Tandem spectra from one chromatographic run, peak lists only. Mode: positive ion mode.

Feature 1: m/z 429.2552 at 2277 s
98.9840 <0.026>
175.1116 <0.016>
215.1066 <0.019>
300.3250 <0.014>
317.1297 <0.045>
359.0281 <0.035>
373.1924 <0.352>
393.3518 <0.019>
411.3616 <0.053>
429.2547 <1.000>

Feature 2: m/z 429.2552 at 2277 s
319.0480 <0.090>
341.2358 <0.153>
372.6965 <0.041>
373.3320 <1.000>
393.4705 <0.156>
411.4933 <0.422>

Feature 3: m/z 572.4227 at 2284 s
460.4633 <0.054>
484.7297 <0.046>
485.5641 <0.259>
487.5184 <0.052>
491.5137 <0.046>
498.6016 <0.042>
509.6517 <0.087>
512.5950 <0.055>
513.7262 <0.052>
514.5225 <1.000>
515.4850 <0.223>
516.4847 <0.155>
527.6149 <0.050>
536.8008 <0.091>
537.6215 <0.049>
553.7798 <0.217>
554.6652 <0.619>
555.6168 <0.150>

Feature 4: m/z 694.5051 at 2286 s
184.1795 <0.081>
210.2231 <1.000>
211.0155 <0.058>
305.3818 <0.046>
390.4103 <0.159>
579.6957 <0.073>
609.1728 <0.056>
613.8294 <0.046>
631.7171 <0.126>
634.9622 <0.070>
636.6949 <0.064>
638.6120 <0.044>
676.0920 <0.105>
676.7943 <0.314>
677.7325 <0.111>

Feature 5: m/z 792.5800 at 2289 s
228.0208 <0.199>
487.4767 <0.116>
607.7728 <0.079>
733.8153 <0.059>
774.8015 <0.376>
775.7968 <1.000>

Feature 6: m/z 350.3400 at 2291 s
123.1495 <0.754>
154.9962 <0.249>
179.1729 <0.355>
210.2400 <1.000>
211.1792 <0.327>
221.2145 <0.396>
331.7058 <0.464>

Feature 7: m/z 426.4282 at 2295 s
127.1475 <0.109>
366.4390 <0.160>
369.3973 <0.223>
370.4017 <1.000>
409.4973 <0.561>

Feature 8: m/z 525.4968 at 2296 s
255.2889 <0.113>
339.4176 <0.048>
462.6708 <0.046>
467.5282 <0.148>
468.4307 <0.042>
469.4237 <0.377>
470.1060 <0.058>
479.8041 <0.108>
480.5577 <0.266>
481.5747 <0.062>
489.7003 <0.053>
507.5795 <1.000>
508.4681 <0.367>
509.2274 <0.133>
517.7817 <0.047>

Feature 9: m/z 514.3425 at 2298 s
402.3408 <0.162>
458.3840 <1.000>

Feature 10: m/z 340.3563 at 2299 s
137.1414 <0.067>
178.2105 <0.051>
180.1713 <0.041>
252.8845 <0.048>
279.7322 <0.048>
310.3694 <0.043>
312.3735 <0.171>
322.3520 <1.000>
323.3775 <0.262>
325.1835 <0.088>

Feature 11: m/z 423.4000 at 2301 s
123.1346 <0.419>
155.1281 <0.341>
368.3594 <1.000>
404.6928 <0.325>

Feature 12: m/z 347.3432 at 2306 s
109.1271 <0.091>
133.1259 <0.082>
135.1482 <0.715>
147.1745 <0.116>
151.1989 <0.145>
161.2117 <1.000>
165.2009 <0.164>
175.1031 <0.185>
176.0631 <0.078>
181.0411 <0.057>
193.2134 <0.151>
219.2524 <0.147>
247.2965 <0.208>
290.3369 <0.117>
305.3582 <0.056>
328.6991 <0.174>
330.2870 <0.081>

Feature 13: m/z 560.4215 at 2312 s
308.3536 <0.121>
347.2523 <0.046>
405.4058 <0.044>
442.5142 <0.237>
443.6687 <0.058>
448.4936 <0.075>
473.4932 <0.814>
475.4867 <0.064>
486.5662 <0.059>
497.4886 <0.120>
498.4973 <0.067>
499.6698 <0.043>
500.6053 <0.094>
502.5876 <0.136>
503.6887 <0.224>
504.5470 <0.261>
513.7530 <0.046>
514.7216 <0.061>
515.6559 <0.833>
516.7520 <0.069>
523.8067 <0.041>
525.5003 <0.049>
528.6423 <0.046>
541.6489 <0.803>
542.5845 <1.000>
543.6307 <0.257>
551.5533 <0.082>

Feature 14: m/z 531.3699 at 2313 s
417.3872 <0.047>
459.7072 <0.044>
471.8638 <0.044>
473.3994 <1.000>
475.5698 <0.129>
476.5066 <0.081>
487.5011 <0.043>
513.6506 <0.485>
514.5709 <0.489>
515.5697 <0.125>

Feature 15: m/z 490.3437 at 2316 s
139.1289 <0.115>
153.1974 <0.137>
219.2617 <0.127>
248.2731 <0.095>
287.1665 <0.098>
289.3493 <0.169>
298.6806 <0.189>
305.8841 <0.101>
347.8504 <0.133>
359.4432 <0.196>
363.1700 <0.274>
365.2886 <0.112>
371.3199 <0.237>
386.7608 <0.191>
395.8054 <0.103>
402.3130 <0.192>
406.4284 <0.092>
415.6772 <0.130>
427.4839 <0.295>
430.4862 <0.208>
433.4307 <0.284>
444.9232 <0.224>
446.7393 <0.231>
448.5347 <0.100>
455.4611 <0.182>
471.8486 <1.000>
474.3002 <0.138>

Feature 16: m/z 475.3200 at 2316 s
150.8337 <0.053>
170.7919 <0.044>
289.0904 <0.049>
306.1319 <0.090>
324.1600 <0.048>
361.1701 <0.105>
362.1957 <0.753>
363.1984 <1.000>
418.2583 <0.241>
419.2609 <0.665>

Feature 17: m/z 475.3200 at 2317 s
362.3033 <0.081>
363.3101 <0.062>
417.4704 <0.111>
418.3742 <0.734>
419.3694 <1.000>

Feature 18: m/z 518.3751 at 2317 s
182.1539 <0.130>
199.1803 <0.115>
361.1926 <0.276>
362.1962 <0.625>
417.2541 <0.243>
418.2586 <1.000>
474.3207 <0.596>

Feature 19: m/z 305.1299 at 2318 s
249.2153 <1.000>
249.8618 <0.115>

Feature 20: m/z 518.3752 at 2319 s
361.1924 <0.639>
417.2550 <1.000>
473.3174 <0.524>

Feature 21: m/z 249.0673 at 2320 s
109.1204 <0.062>
127.1685 <0.041>
132.1612 <0.943>
133.8643 <0.077>
155.1439 <0.070>
161.2026 <0.092>
176.2035 <0.181>
189.1676 <0.045>
203.2210 <0.098>
204.1577 <0.042>
221.2516 <0.068>
222.0255 <0.099>
231.2933 <1.000>
232.1910 <0.105>

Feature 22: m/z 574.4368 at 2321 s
473.5268 <0.555>
474.5289 <1.000>
475.5593 <0.433>
489.7238 <0.047>
493.6997 <0.043>
499.6548 <0.065>
511.6222 <0.053>
514.6832 <0.041>
515.6285 <0.135>
516.6241 <0.343>
517.5222 <0.500>
518.5284 <0.442>
529.6275 <0.166>
539.6724 <0.059>
555.7053 <0.284>
556.6843 <0.475>
557.6605 <0.176>
565.3314 <0.050>

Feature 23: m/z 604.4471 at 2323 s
237.3004 <0.076>
238.0260 <0.082>
341.3884 <0.097>
344.3158 <0.103>
406.4496 <0.102>
432.3427 <0.079>
449.7268 <0.160>
450.7605 <0.123>
464.6948 <0.124>
488.7491 <0.079>
491.6778 <0.573>
493.4812 <0.078>
502.1003 <0.120>
504.7213 <0.086>
505.9284 <0.079>
515.7059 <0.090>
516.6922 <0.085>
530.6964 <0.123>
532.8584 <0.131>
541.7903 <0.450>
542.6353 <0.110>
544.7717 <0.223>
545.8176 <0.177>
546.7200 <0.161>
547.5752 <0.121>
548.4741 <0.392>
549.8569 <0.118>
556.6841 <0.088>
558.9019 <0.076>
559.7789 <0.273>
569.7656 <0.167>
571.7084 <0.118>
574.9410 <0.075>
586.0268 <0.407>
586.7904 <1.000>
587.5700 <0.436>

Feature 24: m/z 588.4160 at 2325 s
449.7480 <0.055>
473.3949 <0.615>
474.5665 <0.120>
475.6758 <0.045>
486.6642 <0.087>
489.7236 <0.041>
503.4725 <0.051>
515.6749 <0.106>
525.8024 <0.087>
526.6935 <0.042>
528.5601 <0.210>
530.0467 <0.117>
530.6827 <0.597>
531.6485 <0.048>
532.5090 <0.098>
542.7915 <0.070>
543.6646 <0.121>
545.5740 <0.069>
552.8381 <0.110>
556.5731 <0.067>
560.8022 <0.044>
569.7002 <0.236>
570.6650 <1.000>
571.7080 <0.261>

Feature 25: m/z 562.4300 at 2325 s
263.1292 <0.053>
308.3651 <0.043>
390.3810 <0.137>
407.1853 <0.047>
417.5129 <0.076>
434.4913 <0.041>
445.4504 <0.051>
450.4960 <0.067>
459.8776 <0.042>
467.2306 <0.189>
473.5089 <0.795>
474.5754 <1.000>
475.5389 <0.985>
476.5439 <0.068>
487.6741 <0.107>
501.6516 <0.157>
502.6985 <0.174>
503.5714 <0.182>
504.7549 <0.069>
505.7470 <0.167>
506.7588 <0.214>
515.5323 <0.057>
516.7889 <0.192>
517.7825 <0.294>
518.8093 <0.072>
525.8273 <0.138>
526.6555 <0.076>
527.5966 <0.065>
530.7159 <0.053>
535.3372 <0.046>
543.6971 <0.669>
544.6884 <0.998>
545.7382 <0.227>

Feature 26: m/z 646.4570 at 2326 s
174.2224 <1.000>
540.6213 <0.065>
541.7185 <0.108>
548.8005 <0.081>
583.6855 <0.040>
586.4165 <0.051>
588.6181 <0.042>
590.4860 <0.044>
628.5826 <0.797>
629.6197 <0.134>
637.8672 <0.068>

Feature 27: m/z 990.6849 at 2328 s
328.8514 <0.270>
426.2798 <0.196>
522.5629 <0.175>
545.6318 <0.203>
571.5974 <0.271>
572.5280 <0.213>
616.4987 <0.216>
631.1273 <0.182>
633.2859 <0.203>
634.5112 <0.439>
680.2336 <0.276>
710.8779 <0.170>
724.7324 <0.173>
728.7150 <0.279>
751.8679 <0.349>
761.1306 <0.407>
826.9089 <0.178>
829.0642 <0.460>
835.3883 <0.518>
850.4113 <0.417>
851.9269 <0.302>
854.8679 <0.195>
878.0612 <0.222>
878.9794 <0.292>
898.7375 <0.341>
902.8307 <0.341>
904.7281 <0.204>
905.6725 <0.331>
930.7657 <0.354>
937.0847 <0.342>
941.6547 <0.453>
954.9191 <0.322>
960.3848 <0.214>
971.0211 <0.250>
972.9092 <1.000>
973.8776 <0.203>

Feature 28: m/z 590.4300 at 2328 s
100.0370 <0.043>
109.1016 <0.049>
116.1068 <0.658>
117.1103 <0.231>
118.1226 <1.000>
165.0910 <0.050>
311.2569 <0.214>
361.1783 <0.090>
374.4598 <0.041>
425.4602 <0.041>
575.4762 <0.078>
584.5720 <0.052>

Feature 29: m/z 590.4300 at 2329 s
436.3113 <0.041>
447.4925 <0.047>
473.7235 <0.111>
474.6567 <0.059>
475.9761 <0.088>
478.9493 <0.054>
488.7274 <0.049>
489.6548 <0.064>
490.6831 <0.061>
502.7051 <0.042>
528.7129 <0.041>
530.1911 <0.056>
530.8374 <0.087>
531.7076 <0.065>
532.7463 <0.045>
533.7729 <0.092>
534.7838 <0.070>
544.7593 <0.069>
545.6461 <0.171>
562.7634 <0.052>
571.7472 <0.233>
572.7388 <0.723>
573.6562 <1.000>
574.6748 <0.100>
575.7357 <0.156>
581.6588 <0.052>

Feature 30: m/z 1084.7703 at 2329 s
227.2420 <0.426>
255.2874 <1.000>
256.1474 <0.046>
359.3799 <0.042>
1067.3254 <0.046>
1068.0247 <0.182>

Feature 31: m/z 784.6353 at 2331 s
184.1299 <0.123>
417.4278 <0.108>
473.4720 <1.000>
474.3783 <0.041>
599.6423 <0.047>
643.6818 <0.048>
725.6617 <0.170>
766.7965 <0.144>
767.6885 <0.052>

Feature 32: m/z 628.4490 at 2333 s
156.1845 <1.000>
473.4610 <0.515>
555.7441 <0.070>
610.6424 <0.053>
611.6797 <0.062>

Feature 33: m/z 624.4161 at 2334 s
152.1966 <0.097>
202.9394 <0.078>
221.2114 <0.065>
233.2924 <0.056>
295.2650 <0.115>
305.2694 <0.075>
369.1593 <0.215>
398.4506 <0.067>
421.5026 <0.121>
443.4681 <0.100>
473.5168 <0.099>
484.0965 <0.138>
496.5526 <0.062>
520.7674 <0.078>
538.7266 <0.202>
540.6329 <0.063>
543.7935 <0.087>
548.5629 <0.133>
551.4757 <0.057>
553.4274 <0.069>
561.5259 <0.128>
563.6622 <0.245>
564.7240 <0.132>
565.4972 <0.063>
566.4858 <0.300>
567.8917 <0.164>
568.5679 <0.684>
574.6208 <0.193>
578.6594 <0.073>
579.6883 <0.119>
580.7430 <0.121>
594.6909 <0.104>
596.6082 <0.084>
606.5474 <1.000>
607.6486 <0.994>
608.4987 <0.060>

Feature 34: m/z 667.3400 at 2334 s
195.0681 <1.000>
648.8079 <0.042>
649.7659 <0.048>

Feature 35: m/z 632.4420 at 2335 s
95.8961 <0.089>
96.0984 <0.111>
104.1064 <0.289>
106.1242 <0.099>
120.9662 <0.122>
130.8746 <0.087>
142.1225 <1.000>
160.1327 <0.510>
184.0728 <0.762>
199.1434 <0.108>
207.9980 <0.279>
308.1288 <0.096>
365.1328 <0.102>
398.4392 <0.112>
425.3983 <0.252>
431.7086 <0.126>
479.6510 <0.100>
502.2491 <0.113>
510.0796 <0.115>
519.4158 <0.179>
527.3403 <0.122>
531.6703 <0.103>
545.3560 <0.799>
600.0641 <0.102>

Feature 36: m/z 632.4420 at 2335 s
142.1413 <0.189>
160.1753 <0.534>
473.5533 <0.042>
519.5955 <0.270>
520.5722 <0.127>
527.4963 <0.076>
545.6169 <0.118>
574.7770 <0.045>
587.6047 <0.064>
614.5696 <1.000>
615.4508 <0.058>

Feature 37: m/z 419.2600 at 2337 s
167.0391 <0.068>
275.2437 <0.090>
293.2861 <0.083>
361.4316 <0.048>
362.2950 <0.424>
363.2905 <1.000>
363.9485 <0.074>

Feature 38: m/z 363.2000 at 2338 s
249.0670 <0.069>
250.0706 <0.119>
305.1300 <0.216>
306.1334 <1.000>
307.1360 <0.287>
363.1989 <0.921>

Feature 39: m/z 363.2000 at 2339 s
305.3068 <0.243>
306.3012 <1.000>
307.2979 <0.375>

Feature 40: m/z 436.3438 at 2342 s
391.3682 <0.151>
418.7085 <0.209>
419.4612 <1.000>

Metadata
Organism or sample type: Homo sapiens
Acquired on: LTQ Orbitrap Velos
Treatment: icMERS-CoV infection
Time: 36 h
Method: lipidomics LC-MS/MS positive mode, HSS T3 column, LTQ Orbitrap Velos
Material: primary human airway epithelial cells
Title: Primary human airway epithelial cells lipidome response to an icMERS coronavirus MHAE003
